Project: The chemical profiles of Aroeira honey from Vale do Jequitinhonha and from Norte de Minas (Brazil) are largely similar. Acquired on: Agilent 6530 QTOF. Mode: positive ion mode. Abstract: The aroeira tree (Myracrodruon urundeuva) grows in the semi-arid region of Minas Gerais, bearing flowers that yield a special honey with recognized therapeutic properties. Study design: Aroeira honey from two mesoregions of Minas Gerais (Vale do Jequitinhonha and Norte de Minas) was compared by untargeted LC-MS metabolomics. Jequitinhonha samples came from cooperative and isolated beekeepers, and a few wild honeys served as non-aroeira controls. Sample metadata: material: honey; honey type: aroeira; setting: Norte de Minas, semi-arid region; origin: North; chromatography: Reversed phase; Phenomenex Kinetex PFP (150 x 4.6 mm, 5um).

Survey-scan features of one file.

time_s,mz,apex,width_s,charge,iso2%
682,348.090,1.0e3,4,-,-
682,221.118,9.7e2,4,-,-
682,335.104,3.0e3,5,-,-
682,370.173,1.3e3,7,-,-
682,143.063,1.3e3,4,-,-
682,307.107,1.1e3,8,-,-
682,237.105,1.0e3,4,-,-
682,281.096,9.9e2,4,-,-
682,361.142,9.4e2,5,-,-
683,198.126,1.6e3,32,-,-
683,388.162,1.3e3,8,-,-
683,239.089,1.3e3,12,-,-
683,245.077,1.2e3,12,-,-
683,311.142,1.1e3,7,-,-
683,330.174,1.1e3,17,-,-
683,167.034,1.1e3,5,-,-
683,420.200,1.0e3,10,-,-
683,261.045,1.0e3,3,-,-
683,209.113,1.3e3,6,-,-
683,233.068,1.0e3,3,-,-
684,225.015,3.3e3,4,-,-
684,597.308,3.1e3,4,1,-
684,367.140,2.5e3,5,-,-
684,265.036,2.5e3,6,-,-
684,213.041,1.7e3,5,-,-
684,339.106,1.1e3,4,-,-
684,361.099,1.0e3,14,-,-
684,397.149,9.7e2,3,-,-
684,302.992,4.3e3,4,-,-
684,248.077,3.8e3,5,-,-
684,108.056,3.3e3,5,-,-
684,264.054,3.2e3,5,-,-
684,387.053,2.7e3,4,-,-
684,177.993,2.4e3,4,-,-
684,217.034,2.4e3,6,-,-
684,220.026,2.3e3,4,-,-
684,178.999,2.3e3,4,-,-
684,221.066,2.3e3,3,-,-
684,191.000,1.9e3,4,-,-
684,377.084,1.8e3,4,1,46
684,389.120,1.7e3,4,-,-
684,262.975,1.6e3,5,-,-
684,451.021,1.5e3,3,-,-
684,575.092,1.5e3,3,-,-
684,237.036,1.5e3,5,-,-
684,287.017,1.4e3,5,-,-
684,271.089,1.4e3,4,-,-
684,236.047,1.3e3,4,-,-
684,136.076,1.2e3,4,-,-
684,311.086,1.2e3,2,-,-
684,317.115,1.1e3,5,-,-
684,291.129,1.0e3,3,-,-
684,439.057,1.0e3,3,-,-
684,349.153,1.0e3,5,-,-
684,186.043,1.0e3,4,-,-
684,223.025,9.8e2,5,-,-
684,559.119,9.7e2,3,-,-
684,364.116,9.4e2,5,-,-
685,537.143,4.1e3,3,1,-
685,246.042,3.8e3,5,-,-
685,387.161,3.3e3,7,-,-
685,193.016,2.9e3,4,-,-
685,315.155,2.7e3,13,-,-
685,210.967,2.6e3,4,-,-
685,483.168,2.0e3,5,-,-
685,227.013,1.9e3,4,-,-
685,255.089,1.9e3,4,-,-
685,163.005,1.6e3,3,-,-
685,247.083,1.5e3,5,-,-
685,287.143,1.5e3,6,-,-
685,252.062,1.5e3,4,-,-
685,324.969,1.4e3,3,-,-
685,352.096,1.3e3,22,-,-
685,240.991,1.3e3,4,-,-
685,320.114,1.3e3,5,-,-
685,189.046,1.2e3,5,-,-
685,321.092,1.2e3,5,-,-
685,180.993,1.1e3,3,-,-
685,332.135,1.1e3,8,-,-
685,335.140,1.1e3,3,-,-
685,127.037,1.0e3,3,-,-
685,130.063,3.6e3,5,-,-
685,385.078,2.1e3,4,-,-
685,303.146,1.9e3,11,-,-
685,107.048,1.8e3,5,-,-
685,122.130,1.3e3,19,-,-
685,393.120,1.3e3,4,-,-
685,223.062,1.3e3,7,-,-
685,123.118,1.1e3,4,-,-
685,263.084,1.0e3,5,-,-
685,209.006,1.0e3,5,-,-
685,106.040,9.9e2,3,-,-
685,164.928,9.7e2,14,-,-
685,323.137,9.5e2,6,-,-
685,222.021,9.4e2,3,-,-
685,368.065,9.4e2,7,-,-
686,363.112,2.0e3,9,-,-
686,109.064,1.5e3,7,-,-
686,295.112,1.2e3,5,-,-
686,379.281,9.8e2,10,-,-
686,488.268,1.6e3,5,-,-
686,235.095,1.6e3,7,-,-
686,496.203,9.6e2,5,-,-
686,261.040,9.3e2,11,-,-
687,273.166,1.7e3,7,-,-
687,281.093,1.3e3,6,-,-
687,339.228,1.3e3,4,-,-
687,174.090,1.4e3,6,-,-
687,116.976,1.1e3,4,-,-
687,162.110,1.0e3,22,-,-
688,371.167,3.0e3,2,-,-
688,128.143,9.8e2,49,-,-
688,230.011,1.3e3,3,-,-
688,110.069,1.1e3,14,-,-
689,270.087,2.2e3,3,-,-
689,120.076,1.3e3,6,-,-
689,215.124,1.0e3,4,-,-
689,144.043,2.7e3,5,-,-
689,150.124,1.2e3,5,-,-
690,317.195,9.8e2,14,-,-
690,295.159,9.5e2,4,-,-
690,283.144,2.2e3,6,-,-
690,374.150,1.1e3,4,-,-
690,349.179,1.0e3,7,-,-
691,244.942,1.6e3,4,-,-
691,163.073,2.4e3,10,-,-
691,348.123,1.9e3,18,-,-
692,355.171,3.1e3,6,-,-
692,235.092,1.9e3,8,-,-
692,149.095,1.3e3,13,-,-
692,114.091,1.1e3,13,-,-
692,392.185,9.6e2,6,-,-
692,293.129,9.5e2,9,-,-
692,265.020,9.5e2,3,-,-
692,171.148,3.2e3,4,-,-
692,384.201,3.1e3,4,2,-
692,296.127,2.7e3,4,-,-
692,269.135,2.4e3,6,-,-
692,172.037,1.3e3,9,-,-
692,143.063,1.3e3,4,-,-
692,477.819,1.1e3,8,-,-
692,135.041,9.7e2,5,-,-
693,331.104,2.4e3,12,-,-
693,481.112,1.3e3,4,-,-
693,297.130,1.3e3,5,-,-
693,377.150,1.2e3,3,-,-
693,397.139,1.0e3,5,-,-
693,149.113,9.4e2,3,-,-
693,407.122,2.1e3,6,-,-
693,489.229,1.6e3,6,-,-
693,389.109,1.3e3,5,-,-
693,231.050,1.3e3,7,-,-
693,253.137,1.2e3,3,-,-
693,309.127,1.2e3,6,-,-
693,282.112,1.1e3,5,-,-
693,143.105,9.7e2,4,-,-
694,603.268,4.2e3,3,1,-
694,249.041,4.0e3,5,-,-
694,329.171,3.3e3,15,-,-
694,325.035,2.4e3,6,-,-
694,213.078,2.3e3,5,-,-
694,505.207,2.2e3,4,-,-
694,309.083,2.1e3,5,-,-
694,135.079,2.1e3,7,-,-
694,453.110,1.8e3,4,-,-
694,157.120,1.5e3,7,-,-
694,381.179,1.2e3,5,-,-
694,295.112,1.1e3,6,-,-
694,321.124,1.0e3,10,-,-
694,287.148,1.0e3,6,-,-
694,431.136,3.8e3,3,1,30
694,625.247,3.6e3,3,1,-
694,171.101,2.5e3,5,-,-
694,252.107,2.4e3,6,-,-
694,609.261,2.1e3,3,-,-
694,279.086,1.8e3,7,-,-
694,303.146,1.7e3,14,-,-
694,513.140,1.6e3,4,-,-
694,195.065,1.5e3,7,-,-
694,647.230,1.4e3,3,-,-
694,641.212,1.2e3,4,-,-
694,443.155,1.2e3,7,-,-
694,389.181,1.2e3,6,-,-
694,311.009,1.1e3,7,-,-
694,239.121,1.1e3,15,-,-
694,411.170,1.1e3,8,-,-
694,277.101,1.1e3,8,-,-
694,475.097,1.0e3,4,-,-
694,207.028,1.0e3,9,-,-
694,147.042,1.0e3,6,-,-
694,469.084,1.0e3,3,-,-
694,391.283,9.7e2,6,-,-
694,611.265,9.7e2,2,-,-
695,153.021,2.9e3,5,-,-
695,185.116,2.6e3,8,-,-
695,393.296,2.4e3,7,-,-
695,459.125,2.3e3,4,-,-
695,505.212,2.1e3,4,-,-
695,387.189,2.0e3,5,-,-
695,194.073,1.3e3,6,-,-
